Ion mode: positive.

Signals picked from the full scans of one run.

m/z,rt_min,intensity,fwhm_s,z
286.897,14.82,1.4e1,4,-
482.448,14.82,2.5e1,7,-
511.470,14.82,1.5e1,8,-
688.623,14.82,1.2e1,3,-
524.489,14.83,2.5e1,4,-
606.554,14.83,2.4e1,9,-
648.602,14.83,2.3e1,6,-
313.896,14.83,2.1e1,4,-
470.442,14.83,1.5e1,5,-
467.254,14.84,6.8e1,9,-
302.968,14.84,5.9e1,20,-
186.974,14.84,4.0e1,5,-
578.535,14.84,2.7e1,12,-
510.452,14.84,2.4e1,6,-
592.547,14.84,2.3e1,8,-
576.513,14.84,2.0e1,8,-
509.252,14.84,1.6e1,5,-
549.491,14.84,1.4e1,3,-
245.872,14.85,3.8e1,9,-
352.164,14.85,2.6e1,5,-
641.091,14.85,1.9e1,6,-
113.969,14.85,1.9e1,3,-
245.877,14.86,2.8e1,4,-
504.434,14.86,1.6e1,7,-
244.876,14.86,1.5e1,4,-
449.235,14.87,4.8e1,10,-
538.503,14.87,2.6e1,8,-
617.390,14.87,4.2e1,4,-
526.513,14.87,1.9e1,5,-
542.181,14.88,2.9e1,5,-
494.443,14.88,2.6e1,5,-
304.958,14.88,2.5e1,6,-
165.992,14.89,2.3e1,6,-
510.473,14.89,2.2e1,2,-
300.966,14.89,1.7e1,3,-
137.967,14.89,1.4e1,5,-
485.259,14.90,6.0e1,6,-
600.383,14.90,5.9e1,5,-
186.980,14.90,4.9e1,6,-
682.106,14.90,2.6e1,4,-
